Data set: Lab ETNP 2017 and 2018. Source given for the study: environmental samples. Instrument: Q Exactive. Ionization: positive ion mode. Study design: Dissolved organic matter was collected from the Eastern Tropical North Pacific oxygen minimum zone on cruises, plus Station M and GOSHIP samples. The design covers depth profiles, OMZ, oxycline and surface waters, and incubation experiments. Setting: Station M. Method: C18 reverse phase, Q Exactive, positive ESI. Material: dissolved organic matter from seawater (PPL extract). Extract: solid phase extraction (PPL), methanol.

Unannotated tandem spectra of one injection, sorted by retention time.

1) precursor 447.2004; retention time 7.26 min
Mass      height
91.0542   96
95.0492   110
107.0855  99
119.0854  170
121.1013  107
147.0806  107
157.1012  112
159.0808  99
163.0754  110
173.0960  104
175.0755  97
177.0913  100
183.1177  105
185.0964  120
199.1116  101
203.1068  100
209.1331  115
239.1070  118
253.1226  110
267.1396  168
281.1534  114
295.1334  152
309.1484  121
323.1280  109
323.1643  127
327.1595  103
341.1752  105
351.1584  117
355.1547  156
369.1712  166
383.1859  111
387.1826  110
397.1650  131
415.1377  101
429.1924  218
447.2065  1000

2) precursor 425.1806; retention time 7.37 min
Mass      height
93.0700   323
133.1011  330
135.0806  359
157.1014  366
161.0961  319
171.1169  320
173.0964  361
185.0965  395
189.0913  301
199.1115  359
203.1064  321
213.0919  368
213.1270  299
217.0863  344
227.1071  453
231.1009  337
241.1226  504
245.1172  398
255.1019  487
255.1391  323
259.1330  397
269.1170  472
273.1129  435
283.1334  370
287.1282  513
301.1440  526
315.1236  461
315.1593  383
319.1544  322
329.1387  502
329.1756  341
333.1329  414
347.1492  593
375.1436  436
393.1509  353
425.1859  1000

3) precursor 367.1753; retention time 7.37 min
Mass      height
119.0853  377
145.1013  459
157.1016  360
159.0806  360
159.1172  355
161.0963  364
173.0961  499
187.1116  551
191.1066  341
201.0912  472
201.1276  506
205.1218  387
215.1073  456
219.1016  508
229.0872  364
229.1225  785
233.1177  340
243.1384  681
247.1326  531
257.1173  494
261.1118  335
261.1484  474
271.1331  763
275.1283  557
289.1078  344
289.1438  1000
293.1375  405
303.1594  495
307.1543  482
317.1024  344
317.1392  528
321.1705  478
331.1543  420
335.1497  532
349.1645  692
367.1793  726

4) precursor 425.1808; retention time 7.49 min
Mass      height
109.0647  235
157.1016  219
171.1168  243
173.0959  208
181.0859  205
189.0908  199
203.1071  223
215.1076  224
219.1019  196
227.1081  305
231.1021  231
241.1236  295
243.1379  215
245.1172  267
255.1019  195
255.1391  219
269.1177  253
269.1516  203
273.1137  245
273.1472  240
283.1331  197
287.1284  384
287.1640  214
297.1122  207
301.1436  271
305.1387  223
315.1223  335
315.1589  278
319.1542  268
329.1389  227
329.1744  317
333.1336  247
347.1491  393
365.1595  203
375.1423  361
425.1846  1000

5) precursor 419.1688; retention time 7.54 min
Mass      height
95.0855   59
107.0855  59
109.0649  60
119.0857  64
145.1007  56
159.1165  54
171.1164  69
177.0901  53
183.1166  61
199.1108  53
211.1109  53
225.1278  81
239.1053  51
239.1433  63
253.1231  68
267.1369  54
281.1517  75
295.1310  55
295.1676  80
299.1263  56
299.1627  74
313.1416  89
313.1781  61
323.1625  54
327.1583  58
341.1416  70
341.1738  78
355.1891  78
359.1471  53
359.1876  59
369.1681  54
383.1875  59
387.1371  75
401.1484  90
401.2019  107
419.1648  1000

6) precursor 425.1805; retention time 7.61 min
Mass      height
109.0649  309
119.0855  295
133.1012  273
173.0964  297
187.1120  306
203.1071  282
213.0912  281
215.1062  308
217.1223  275
227.1081  361
229.1224  282
231.1013  297
241.1232  282
245.1178  412
255.1021  309
255.1380  343
259.1330  363
269.1199  374
269.1489  291
273.1124  324
287.1279  390
287.1641  261
301.1437  347
305.1383  285
315.1230  336
315.1561  344
329.1380  301
329.1750  341
333.1339  380
347.1490  464
347.1866  297
357.1707  275
375.1405  312
393.1506  309
407.1664  275
425.1863  1000

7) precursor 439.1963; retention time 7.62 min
Mass      height
119.0858  514
157.1016  581
159.1171  514
161.0959  499
173.0957  581
181.0858  520
187.1118  502
199.1122  667
201.0907  575
213.0917  556
213.1273  557
215.1067  555
217.0863  493
217.1231  505
227.1082  762
241.1234  819
255.1017  555
255.1385  587
269.1171  749
283.1331  1000
287.1279  802
301.1443  892
305.1385  507
311.1278  669
315.1241  502
315.1595  818
325.1446  535
329.1388  896
343.1551  982
347.1502  803
357.1332  512
361.1628  877
371.1487  547
389.1583  815
404.1743  578
407.1704  576

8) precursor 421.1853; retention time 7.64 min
Mass      height
109.0650  85
157.1011  94
161.0957  89
171.1167  98
187.1115  86
199.1113  94
203.1064  101
223.1124  92
227.1075  118
227.1427  86
237.1286  87
241.1231  120
255.1382  125
265.1223  108
269.1197  103
269.1529  131
279.1385  86
283.1330  149
297.1485  150
301.1436  102
311.1276  139
311.1650  89
315.1593  143
325.1436  154
325.1800  104
329.1387  133
329.1749  93
343.1545  213
357.1700  112
361.1652  106
371.1461  141
375.1800  101
389.1574  183
403.1698  157
403.2219  88
421.1888  1000

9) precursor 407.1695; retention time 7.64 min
Mass      height
119.0855  98
133.1010  95
157.1013  104
163.0757  100
171.1168  102
185.0965  99
199.1121  115
213.1276  94
227.1076  133
229.1227  96
241.1231  168
245.1164  94
255.1382  131
259.1331  109
269.1196  146
269.1525  167
283.1332  172
283.1689  117
287.1281  121
297.1122  97
297.1489  134
301.1438  154
311.1269  110
311.1645  110
315.1226  117
315.1598  128
329.1387  176
329.1755  169
343.1919  95
347.1492  121
357.1703  143
371.1867  102
375.1413  175
389.1526  136
389.2009  165
407.1676  1000

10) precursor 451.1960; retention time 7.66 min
Mass      height
109.0648  549
149.0963  516
161.0960  483
163.0755  517
173.0963  582
197.0966  506
201.0908  516
211.1119  569
225.1277  629
227.1074  494
229.1225  536
241.1236  481
243.1381  487
253.1233  753
255.1379  490
257.1173  570
267.1383  888
271.1333  692
281.1172  664
281.1532  552
285.1482  748
295.1329  791
299.1278  747
309.1486  572
313.1440  1000
327.1218  488
327.1596  626
341.1380  722
355.1536  819
355.1848  626
359.1468  652
373.1638  767
387.1802  716
401.1601  586
419.1726  706
433.1805  843

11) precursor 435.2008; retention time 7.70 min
Mass      height
107.0857  129
109.0650  131
123.0806  136
157.1010  149
159.1171  136
171.1167  166
173.0965  149
183.1160  141
197.1326  123
209.1329  137
211.1117  147
223.1141  147
227.1071  126
237.1271  136
241.1232  143
251.1440  158
255.1003  162
255.1385  138
269.1198  148
269.1533  183
283.1329  185
293.1534  130
297.1488  256
301.1443  129
311.1642  216
315.1593  175
325.1432  183
339.1598  234
343.1540  129
357.1698  250
385.1635  164
389.1973  151
399.1793  134
403.1773  260
417.1905  330
435.2047  1000

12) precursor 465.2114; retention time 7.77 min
Mass      height
107.0857  119
109.0649  142
119.0857  119
145.1012  118
157.1013  119
159.0803  140
161.0961  137
167.0706  119
173.0961  138
185.1325  122
189.0904  123
215.1078  148
227.1068  116
241.1228  159
253.1226  120
271.1334  148
281.1178  143
281.1536  167
285.1483  145
295.1338  139
309.1488  162
313.1436  131
323.1643  145
327.1214  121
327.1595  181
337.1424  125
341.1750  140
355.1553  175
369.1693  199
387.1836  269
397.1621  121
405.1549  116
415.1754  171
433.1367  175
433.1936  118
465.2153  1000

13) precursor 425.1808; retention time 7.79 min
Mass      height
123.0803  302
135.0806  270
159.0804  249
159.1173  250
161.0959  293
171.1170  258
173.0959  307
185.0966  277
187.1116  256
199.1117  315
203.1070  283
215.1076  279
227.1064  388
231.1017  356
241.1232  387
245.1169  512
255.1035  334
255.1375  302
259.1311  285
269.1183  302
269.1528  325
273.1131  400
273.1440  308
287.1287  354
297.1488  315
301.1439  379
305.1389  315
315.1222  364
315.1597  280
329.1387  282
329.1745  351
333.1337  301
347.1491  363
357.1696  280
375.1846  260
425.1870  1000

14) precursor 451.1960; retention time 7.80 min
Mass      height
95.0855   546
107.0855  565
109.0649  568
133.1012  520
161.0963  500
173.0957  489
189.0912  486
199.1118  452
211.1120  609
215.1071  460
225.1281  608
229.1229  463
239.1085  622
239.1434  452
243.1019  487
253.1226  643
267.1381  696
271.1335  459
281.1176  564
281.1530  515
285.1491  557
295.1325  667
299.1286  468
299.1649  513
309.1479  585
313.1438  755
323.1273  531
327.1592  690
331.1545  463
341.1391  628
355.1545  886
359.1488  534
373.1642  1000
401.1557  599
419.1721  886
433.1777  738

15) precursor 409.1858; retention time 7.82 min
Mass      height
107.0852  225
157.1012  242
159.1169  217
171.1167  217
173.0957  261
187.1119  225
201.0913  229
211.1126  255
213.1272  228
215.1074  249
225.1274  275
229.1226  382
239.1082  254
243.1022  239
243.1378  372
253.1237  325
257.1175  313
257.1539  290
271.1331  404
275.1287  238
285.1129  267
285.1485  392
289.1436  222
299.1281  364
303.1599  360
313.1436  360
313.1804  256
317.1390  289
317.1716  260
331.1543  605
345.1698  216
349.1640  252
359.1469  354
377.1596  352
391.1727  408
409.1898  1000

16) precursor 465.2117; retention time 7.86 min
Mass      height
107.0856  126
109.0652  110
133.1013  120
135.0806  114
145.1017  111
157.1014  106
161.0961  110
163.0758  119
167.0704  105
185.0960  119
203.1068  116
215.1071  112
225.1280  132
239.1070  111
253.1223  112
271.1339  117
281.1171  128
281.1529  133
285.1486  114
295.1334  159
299.1642  111
309.1483  125
327.1591  176
337.1436  111
341.1750  168
351.1586  112
355.1538  157
369.1683  168
373.1268  107
373.1656  111
387.1815  114
415.1744  177
429.1903  111
433.1880  118
447.2027  162
465.2153  1000

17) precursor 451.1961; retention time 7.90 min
Mass      height
95.0858   91
119.0855  93
121.1012  92
123.0804  88
147.0806  95
173.0960  125
175.0757  97
183.1172  91
197.0965  91
197.1326  89
199.1122  88
211.1123  127
215.1067  94
225.0908  87
229.1226  102
253.1241  118
257.1176  126
267.1383  115
271.1323  104
281.1169  112
281.1534  130
285.1490  134
295.1335  121
299.1281  125
313.1444  154
327.1602  113
341.1382  88
341.1753  98
355.1527  113
355.1913  88
359.1488  105
373.1647  113
391.1754  92
401.1576  133
419.1681  126
451.2028  1000

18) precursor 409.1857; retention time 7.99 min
Mass      height
101.0598  223
119.0860  204
157.1010  246
159.1168  214
173.0965  231
183.1163  218
185.0963  197
187.1122  206
201.0921  212
201.1282  197
211.1122  236
215.1069  263
225.1270  289
229.1223  360
239.1072  202
243.1384  265
253.1236  252
257.1179  291
257.1546  212
271.1333  397
285.1488  289
289.1440  286
299.1281  385
299.1648  214
303.1232  202
303.1587  269
313.1438  287
313.1801  248
317.1389  359
331.1541  518
345.1703  198
349.1657  279
359.1489  277
377.1612  297
391.1721  311
409.1897  1000

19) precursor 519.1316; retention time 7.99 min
Mass      height
105.0698  38
133.1015  36
135.0804  31
187.1119  31
189.0909  38
201.0915  30
203.1067  32
400.9838  108
402.9641  201
417.0155  96
418.9957  1000
476.0898  59
484.0936  90
487.1984  38
502.1052  948
519.1317  569

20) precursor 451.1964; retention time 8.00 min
Mass      height
95.0856   78
107.0856  77
109.0651  72
119.0856  71
123.0807  70
133.1013  74
135.0805  73
171.1167  84
197.0964  71
211.1120  81
215.1075  71
225.1277  86
229.1226  73
231.1020  69
253.1226  75
255.1381  73
267.1378  98
271.1328  87
281.1170  73
285.1490  97
295.1335  94
299.1284  100
313.1431  81
327.1589  90
341.1385  83
341.1752  82
355.1533  114
355.1921  82
373.1635  97
383.1861  67
391.1753  68
401.1973  69
419.1669  174
433.1828  81
433.2280  75
451.2012  1000

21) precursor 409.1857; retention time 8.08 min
Mass      height
107.0856  216
119.0857  239
133.1013  203
157.1011  258
171.1169  214
173.0962  213
175.1113  189
183.1167  215
187.1120  201
201.0911  245
203.1073  188
211.1125  325
215.1070  283
225.1279  226
229.1234  342
239.1076  204
243.1012  206
243.1386  356
253.1228  338
257.1170  225
271.1332  400
285.1486  350
289.1442  248
299.1279  353
303.1590  207
313.1438  278
313.1798  205
317.1392  329
331.1539  417
345.1712  208
349.1622  197
359.1463  308
359.1917  187
377.1603  262
391.1704  233
409.1898  1000

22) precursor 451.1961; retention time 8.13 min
Mass      height
107.0855  129
109.0649  96
133.1013  85
135.0806  87
149.0960  81
157.1014  94
161.0963  85
167.0701  84
171.1166  83
173.0963  103
211.1121  85
227.1070  92
229.1224  101
239.1063  114
253.1229  94
267.1378  103
271.1330  118
281.1170  82
281.1537  95
285.1129  82
299.1275  93
309.1478  88
313.1438  114
313.1784  80
323.1641  90
327.1592  87
341.1381  104
341.1752  105
355.1911  110
359.1490  105
373.1615  118
391.1747  100
401.1593  96
419.1659  133
433.1820  84
451.2006  1000

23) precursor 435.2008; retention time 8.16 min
Mass      height
95.0856   508
105.0700  543
107.0856  506
119.0858  440
123.0807  445
133.1013  507
145.1013  465
157.1014  608
199.1123  480
211.1124  499
211.1486  446
225.1273  569
227.1071  466
237.1277  457
241.1223  606
243.1380  452
251.1432  467
255.1378  516
269.1180  513
269.1531  769
279.1379  492
283.1329  619
297.1129  477
297.1490  967
311.1272  519
311.1642  782
315.1599  542
325.1431  765
339.1595  709
343.1534  551
357.1700  812
371.1852  689
375.1795  673
385.1653  533
403.1788  1000
417.1866  857

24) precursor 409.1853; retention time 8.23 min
Mass      height
95.0854   783
107.0856  491
119.0856  430
133.1008  688
171.1165  520
173.0964  693
175.0750  462
175.1483  431
185.1326  432
187.1120  427
199.1118  452
201.0913  494
201.1275  460
203.1067  430
211.1127  624
215.1073  594
221.1521  585
225.1283  603
229.1228  596
243.1029  482
243.1384  853
253.1230  433
257.1542  557
271.1329  928
285.1484  744
289.1431  571
299.1277  700
303.1596  488
313.1434  656
317.1383  888
317.1748  545
331.1540  912
349.1646  524
359.1483  478
377.1576  1000
391.1757  474

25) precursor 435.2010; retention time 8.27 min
Mass      height
95.0857   525
107.0857  716
109.0646  677
119.0855  517
121.1011  566
133.1011  456
135.0805  534
143.0858  448
147.0800  466
157.1014  445
159.0807  454
159.1171  471
171.1172  440
187.1119  581
197.1325  513
199.1117  469
203.1066  516
227.1070  479
237.1280  799
241.1218  490
255.1383  546
269.1542  580
279.1386  494
283.1333  699
297.1488  1000
311.1639  611
315.1600  503
325.1433  746
325.1808  549
329.1742  446
339.1595  668
343.1534  654
357.1706  938
385.1646  524
403.1760  913
417.1862  944

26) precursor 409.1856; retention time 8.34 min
Mass      height
119.0856  251
157.1021  271
173.0964  292
185.1327  240
187.1122  254
197.1328  252
201.0901  264
201.1277  246
211.1117  235
215.1061  400
225.1274  230
229.1231  382
239.1069  252
243.1010  220
243.1385  386
253.1228  410
257.1180  350
257.1538  249
271.1330  542
271.1685  228
285.1126  222
285.1489  358
285.1846  260
289.1447  281
299.1277  389
299.1640  273
303.1595  225
313.1440  344
317.1390  356
331.1544  460
331.1905  221
349.1645  319
359.1483  294
377.1554  315
391.1719  332
409.1897  1000

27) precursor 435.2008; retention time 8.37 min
Mass      height
109.0650  632
119.0857  538
121.1013  569
133.1013  742
147.0804  570
151.0754  545
173.0965  574
183.1171  542
185.1327  522
199.1117  606
213.0909  552
223.1483  539
229.1229  657
237.1281  560
241.1231  592
243.1378  569
251.1439  544
265.1219  543
269.1569  808
279.1388  651
283.1334  753
283.1685  527
297.1487  1000
301.1436  587
311.1640  809
315.1597  645
325.1435  804
325.1797  550
329.1749  642
339.1594  702
343.1541  890
357.1689  988
375.1802  661
385.1645  672
403.1764  775
417.1905  723

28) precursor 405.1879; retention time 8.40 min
Mass      height
107.0856  80
121.1012  100
145.1015  82
157.1016  78
171.1169  97
173.0964  73
183.1166  94
197.1329  116
199.1117  73
211.1120  86
225.1271  134
239.1439  136
253.1228  106
255.1379  72
257.1173  82
257.1542  78
267.1384  156
271.1332  82
281.1180  74
281.1536  124
285.1486  123
295.1339  77
299.1279  74
299.1649  132
309.1483  136
313.1436  131
327.1591  155
327.1963  100
341.1743  79
345.1702  126
355.1543  146
359.1850  75
373.1638  169
387.1754  204
387.2179  91
405.1897  1000

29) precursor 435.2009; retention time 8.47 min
Mass      height
105.0698  485
107.0855  531
109.0649  487
119.0858  539
133.1011  454
159.0806  498
159.1170  462
161.0962  493
165.0913  443
175.1120  483
177.0912  434
187.1118  443
189.0908  430
237.1273  477
251.1431  469
255.1382  560
269.1172  579
269.1528  545
279.1386  528
283.1333  539
297.1123  457
297.1487  704
311.1261  468
311.1647  506
315.1586  638
325.1429  551
329.1754  541
339.1588  809
343.1539  446
357.1701  524
357.2065  439
371.1843  508
375.1792  481
385.1650  435
403.1763  1000
417.1888  769

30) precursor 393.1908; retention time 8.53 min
Mass      height
107.0856  224
157.1013  259
159.1166  252
171.1171  321
173.0963  270
177.0909  213
183.1171  216
185.1326  309
187.1114  247
195.1169  229
203.1068  245
213.1281  312
217.1225  228
227.1069  258
227.1425  327
229.1229  213
237.1277  236
241.1225  365
245.1539  256
255.1386  386
269.1172  232
269.1546  326
273.1491  358
283.1331  354
287.1642  421
297.1491  367
301.1441  310
315.1592  619
319.1543  376
329.1750  327
333.1695  348
343.1544  416
347.1867  341
361.1641  423
375.1802  478
393.1962  1000

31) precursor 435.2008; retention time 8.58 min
Mass      height
107.0856  92
119.0858  85
133.1013  83
145.1010  73
149.0963  77
185.1325  80
197.1330  73
209.1324  70
211.1115  87
213.1279  80
223.1120  73
225.1279  83
229.1228  81
237.1275  75
241.1224  104
251.1430  79
255.1380  103
265.1227  79
269.1535  81
283.1331  103
283.1693  70
297.1489  149
311.1644  118
315.1589  105
325.1443  82
325.1801  74
329.1756  92
339.1590  97
339.1963  77
343.1539  109
357.1700  112
375.1803  81
385.1649  91
403.1738  153
417.1831  117
435.2067  1000

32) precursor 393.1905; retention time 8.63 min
Mass      height
107.0856  133
119.0855  139
121.1012  167
133.1014  134
145.1013  146
157.1013  158
171.1170  155
173.0965  170
185.1321  138
195.1169  140
197.1323  135
199.1121  185
213.1271  193
215.1067  152
217.1224  164
227.1069  157
227.1436  156
229.1229  134
241.1230  220
245.1171  134
255.1382  322
269.1545  210
273.1484  240
283.1328  199
287.1276  150
287.1641  203
297.1491  236
301.1437  232
315.1594  403
329.1752  190
333.1704  202
343.1538  219
357.1700  147
361.1648  279
375.1790  205
393.1947  1000

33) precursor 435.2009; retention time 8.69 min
Mass      height
107.0854  59
119.0854  65
121.1012  60
133.1013  65
145.1013  55
147.0807  59
157.1016  74
159.0808  55
161.0960  74
173.0966  61
185.1320  66
189.0907  56
209.1325  57
211.1118  69
227.1071  70
229.1230  56
237.1273  77
241.1224  75
255.1383  61
269.1533  59
279.1372  74
283.1326  70
297.1494  80
297.1845  59
311.1640  83
315.1596  57
325.1446  74
329.1752  61
339.1606  56
343.1540  78
357.1698  109
375.1812  63
385.1651  69
403.1721  129
417.1891  92
435.2058  1000

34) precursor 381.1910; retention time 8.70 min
Mass      height
107.0859  112
109.0651  95
121.1018  127
133.1017  103
145.1017  108
159.0815  116
159.1168  148
161.0971  113
173.0974  107
175.1127  95
177.0922  121
187.1129  124
191.1076  97
197.1335  115
201.0925  115
201.1266  154
211.1133  109
215.1069  145
215.1440  111
229.1225  195
243.1024  104
243.1387  213
257.1185  119
257.1547  107
261.1499  119
271.1349  149
275.1308  102
285.1506  191
289.1455  180
303.1614  213
307.1562  113
317.1405  99
331.1560  141
349.1675  171
363.1796  147
381.1881  1000

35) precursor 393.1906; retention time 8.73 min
Mass      height
95.0855   152
119.0856  169
135.0805  172
145.1014  198
157.1015  157
171.1169  173
177.0911  176
185.0963  182
185.1328  198
199.1120  188
201.1273  150
203.1066  176
213.1278  237
227.1074  231
227.1435  202
237.1275  154
241.1217  315
255.1384  425
259.1329  153
269.1541  279
273.1492  242
283.1328  241
283.1692  152
287.1646  170
297.1492  294
301.1439  254
301.1807  164
315.1588  494
319.1545  181
333.1694  220
343.1538  280
347.1857  160
361.1647  331
375.1802  277
376.1824  160
393.1934  1000

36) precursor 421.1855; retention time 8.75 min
Mass      height
107.0852  85
109.0646  75
119.0856  95
135.0806  85
149.0962  78
157.1011  101
159.1167  86
171.1165  99
173.0958  74
209.1321  82
211.1116  83
223.1120  73
241.1217  101
255.1376  104
269.1163  93
269.1525  91
273.1475  75
283.1360  126
283.1637  115
297.1847  95
301.1434  106
311.1274  122
311.1644  93
315.1590  124
325.1419  88
325.1794  98
329.1380  77
329.1739  98
343.1563  123
343.1873  114
353.1738  81
357.2065  75
371.1877  124
389.1567  136
403.2104  106
421.1823  1000

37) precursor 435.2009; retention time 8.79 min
Mass      height
95.0492   58
95.0856   58
109.1009  57
119.0856  89
123.0806  60
133.1012  73
145.1013  65
157.1015  58
159.1171  62
171.1169  72
173.0966  68
185.0960  58
189.0904  66
199.1126  64
213.0918  66
237.1278  61
255.1378  61
269.1534  81
283.1340  85
283.1686  76
297.1482  88
311.1637  83
311.2020  63
315.1592  69
325.1436  96
329.1741  76
339.1594  85
343.1538  108
357.1696  102
371.1852  62
375.1817  58
385.1626  66
385.2022  69
403.1745  75
417.1899  94
435.2063  1000

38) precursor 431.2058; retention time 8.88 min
Mass      height
81.0702   352
105.0702  373
107.0857  396
119.0858  495
121.1010  432
123.0806  531
145.1015  373
149.0960  459
157.1012  407
159.0803  375
173.0966  615
195.1170  399
199.1118  399
203.1072  432
211.1124  498
237.1273  372
243.1387  378
251.1432  369
265.1238  434
265.1591  461
279.1380  394
293.1552  370
297.1484  358
307.1688  478
311.1635  427
325.1445  445
325.1808  445
339.1588  396
339.1961  452
353.1769  483
371.1859  469
381.1674  580
385.2025  508
390.1982  377
399.1803  798
413.1940  1000

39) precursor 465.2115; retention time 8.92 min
Mass      height
95.0492   88
107.0854  75
109.0649  98
121.1013  91
123.0805  82
133.1011  96
145.1007  79
147.1170  82
157.1011  105
161.0951  91
163.0755  91
171.1168  108
183.1169  73
199.1110  83
225.1277  86
229.1228  102
231.1377  82
239.1064  78
239.1431  81
243.1374  75
267.1383  76
281.1528  127
295.1324  107
309.1480  111
313.1440  86
323.1644  83
327.1584  108
327.1947  91
341.1750  74
355.1915  76
387.1810  122
391.1716  79
405.1912  74
433.1877  180
447.1991  89
465.2174  1000

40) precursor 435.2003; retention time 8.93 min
Mass      height
95.0855   76
107.0854  119
119.0854  103
123.0807  83
135.0807  78
157.1018  77
159.1165  65
161.0959  66
171.1174  88
177.0912  74
185.0964  65
187.1126  65
197.1326  71
203.1069  66
213.1271  86
225.1280  76
237.1267  88
241.1230  74
255.1379  79
269.1532  74
283.1330  84
283.1674  65
297.1482  144
297.1852  83
311.1640  107
315.1597  68
325.1442  89
339.1952  68
343.1532  94
357.1696  134
375.1422  81
375.1814  86
385.2023  76
403.1737  123
417.1883  98
435.2045  1000
